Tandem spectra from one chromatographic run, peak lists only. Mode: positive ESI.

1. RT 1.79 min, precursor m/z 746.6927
274.8732=1000; 122.9247=561; 206.8857=540; 290.8468=364; 190.9120=227; 258.8993=139; 358.8340=51; 606.3400=43; 410.8543=36; 73.0652=33; 388.3930=33; 299.9734=32

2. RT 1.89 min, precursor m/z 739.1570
277.0006=1000; 307.0106=490; 397.0429=289; 289.0009=157; 275.9925=134; 337.0195=84; 198.9690=73; 498.9603=65; 294.0020=62; 295.0081=57; 173.8140=51; 537.4401=50; 227.1799=47; 69.0331=43

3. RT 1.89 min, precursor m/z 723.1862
441.0908=1000; 261.0278=490; 381.0719=446; 321.0482=421; 399.0816=274; 291.0392=179; 351.0582=103; 334.7965=101; 279.0398=101; 334.8313=81; 231.0176=65; 360.6524=57; 97.8726=54; 182.1212=51

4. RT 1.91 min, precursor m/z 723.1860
441.0913=1000; 381.0711=519; 399.0799=466; 261.0279=463; 321.0497=336; 279.0386=181; 351.0594=145; 291.0390=129; 334.7655=105; 334.8191=54; 240.0232=48; 333.0504=45; 334.7298=44; 82.9284=35

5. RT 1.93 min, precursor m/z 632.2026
290.0857=1000; 365.1054=888; 174.0387=680; 334.7819=98; 203.0531=56; 82.9752=44; 334.7471=44; 375.7869=40; 566.3645=39; 130.0205=35; 334.8186=35

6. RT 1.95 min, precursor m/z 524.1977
182.0811=1000; 165.0547=366; 136.0757=206; 334.7764=68; 334.7335=47

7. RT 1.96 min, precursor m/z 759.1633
441.0916=1000; 417.0471=843; 261.0283=579; 321.0484=456; 381.0715=302; 399.0819=289; 334.7904=256; 279.0386=221; 351.0580=148; 291.0397=132; 441.0354=129; 435.0563=115; 746.3607=101; 746.2480=87

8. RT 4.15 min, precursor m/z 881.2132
271.0601=1000; 623.1190=226; 569.1068=204; 599.1168=185; 665.1227=121; 701.1465=105; 683.1390=105; 557.1053=96; 185.0455=62; 292.7390=54

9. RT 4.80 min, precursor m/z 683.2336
137.0597=1000; 311.1278=322; 329.1377=281; 175.0755=122; 334.7930=114; 299.1287=85; 279.1020=84; 149.0598=72; 206.0930=46; 187.0767=43; 211.0046=39; 339.9428=38; 388.2536=34; 263.0788=31

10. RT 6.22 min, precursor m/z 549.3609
177.0885=1000; 207.0990=812; 253.1407=738; 223.1303=440; 163.0728=253; 239.1251=190; 269.1362=136; 334.8841=133; 334.9258=132; 283.1511=94; 315.1756=82; 209.1160=81; 179.1031=77; 75.0538=60

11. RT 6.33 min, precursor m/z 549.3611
177.0883=1000; 207.0990=995; 253.1410=712; 223.1302=451; 163.0725=390; 239.1256=214; 334.8776=194; 283.1523=131; 269.1345=123; 82.9326=87; 179.1037=87; 334.8355=85; 369.2309=73; 147.8584=66

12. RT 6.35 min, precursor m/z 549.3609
177.0884=1000; 207.0989=984; 253.1406=593; 223.1302=457; 163.0730=394; 239.1262=325; 413.2120=191; 193.1195=168; 315.1782=149; 334.8328=143; 269.1363=143; 209.1137=136; 179.1040=106; 283.1514=79

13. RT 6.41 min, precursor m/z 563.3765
177.0883=1000; 207.0989=995; 253.1405=794; 223.1301=563; 283.1515=238; 329.1920=151; 193.1199=89; 369.2241=73; 131.1068=51; 334.8094=47; 299.1815=43; 334.7704=38

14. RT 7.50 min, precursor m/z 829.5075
703.4041=1000; 519.2931=560; 783.4667=504; 829.5095=416; 701.4216=239; 743.4344=226; 661.3961=178; 647.3765=147; 747.6568=144; 741.4522=130; 811.4890=129; 742.4628=88; 273.1844=77; 761.2197=66

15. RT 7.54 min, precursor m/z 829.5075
703.4023=1000; 783.4658=521; 519.2920=503; 829.5069=379; 743.4315=333; 701.4221=165; 591.3147=163; 811.4935=134; 742.4634=125; 661.3944=118; 741.4556=95; 633.3639=91; 184.0739=83; 243.0837=83

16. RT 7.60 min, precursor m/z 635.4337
177.0884=1000; 223.1303=946; 207.0990=409; 253.1407=398; 193.1198=386; 179.1040=311; 239.1248=222; 163.0726=187; 209.1143=94; 255.1563=68; 369.2248=61; 131.1065=55; 251.1247=48; 269.1720=45

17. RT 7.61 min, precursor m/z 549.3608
177.0884=1000; 207.0990=997; 253.1407=836; 223.1302=493; 163.0728=336; 239.1249=240; 269.1355=158; 315.1772=144; 283.1518=133; 179.1042=107; 209.1147=105; 193.1199=94; 131.1066=52; 369.2250=49

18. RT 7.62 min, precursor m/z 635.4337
177.0884=1000; 223.1302=848; 207.0989=507; 253.1407=411; 193.1198=340; 179.1040=328; 163.0727=242; 239.1247=199; 209.1145=84; 131.1072=66; 255.1565=60; 269.1718=58; 285.1668=48; 251.1263=43

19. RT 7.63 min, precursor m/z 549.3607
207.0990=1000; 177.0884=962; 253.1407=775; 223.1302=481; 163.0727=367; 239.1251=253; 269.1355=157; 315.1776=130; 283.1516=124; 179.1040=103; 193.1197=96; 209.1146=96; 369.2241=70; 131.1067=38

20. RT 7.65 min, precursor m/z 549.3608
177.0884=1000; 207.0990=971; 253.1407=666; 223.1303=458; 163.0728=344; 239.1252=246; 269.1359=173; 315.1770=128; 193.1196=121; 179.1041=111; 209.1150=100; 283.1527=87; 369.2254=58; 131.1070=43

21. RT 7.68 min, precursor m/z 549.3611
207.0990=1000; 177.0883=995; 253.1405=672; 223.1302=521; 163.0728=390; 239.1251=251; 269.1353=221; 179.1038=152; 209.1150=110; 315.1763=106; 283.1512=101; 193.1196=90; 369.2234=80; 59.0499=46

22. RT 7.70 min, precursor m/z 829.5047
703.4020=1000; 184.0734=516; 829.5051=270; 519.2950=143; 783.4659=132; 425.1788=109; 551.2805=49; 185.0759=42; 811.5032=41; 233.1146=31

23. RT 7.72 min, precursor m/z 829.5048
703.4024=1000; 184.0734=352; 829.5053=162; 425.1787=118; 519.2945=101; 783.4592=60; 185.0770=40; 811.4969=33

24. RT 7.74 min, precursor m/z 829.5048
703.4030=1000; 184.0733=369; 829.5043=223; 425.1778=114; 519.2924=106; 185.0769=42

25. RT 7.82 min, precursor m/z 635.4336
177.0884=1000; 223.1302=769; 253.1407=400; 207.0990=398; 179.1040=305; 193.1198=295; 163.0727=228; 239.1250=188; 209.1146=115; 131.1068=59; 255.1563=57; 325.1983=55; 251.1252=43; 59.0499=42

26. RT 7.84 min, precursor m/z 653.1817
653.1819=1000; 520.1321=662; 621.1544=53; 578.1373=41; 552.1574=31; 594.1678=22

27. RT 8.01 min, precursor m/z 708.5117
551.3283=1000; 607.3907=987; 495.2663=924; 663.4536=612; 439.2047=118; 495.1949=50; 57.0704=30

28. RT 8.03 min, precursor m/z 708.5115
551.3282=1000; 495.2655=890; 607.3911=859; 663.4537=614; 439.2030=119; 495.3378=45

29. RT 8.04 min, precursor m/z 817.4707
207.0990=1000; 191.1067=664; 177.0883=566; 283.1516=499; 253.1404=281; 329.1931=200; 559.2660=143; 645.3419=122; 235.1327=99; 637.5977=93; 591.2919=86; 397.2028=70; 635.3148=68; 205.1232=68

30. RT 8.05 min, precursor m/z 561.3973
177.0883=1000; 207.0990=437; 253.1406=359; 223.1301=347; 367.2450=130; 413.2872=117; 193.1196=104; 283.1512=63; 337.2347=49; 295.1876=37

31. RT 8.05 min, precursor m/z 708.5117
551.3286=1000; 495.2659=944; 607.3915=917; 663.4532=629; 439.2010=119; 663.3354=33; 119.9183=31

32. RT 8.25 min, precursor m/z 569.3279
423.2325=1000; 569.3264=791; 509.3055=138

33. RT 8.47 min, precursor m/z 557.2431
453.1945=1000; 511.2354=886; 557.2397=167; 397.1707=163; 341.1040=118; 499.1991=39

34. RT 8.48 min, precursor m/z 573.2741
527.2681=1000; 397.1689=218; 313.2733=142; 340.0981=44

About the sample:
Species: Saccharum officinarum
Acquired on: Orbitrap Fusion
Setting: botanical garden, adult live plants
Material: stem
Title: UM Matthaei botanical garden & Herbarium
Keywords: Plant peptides
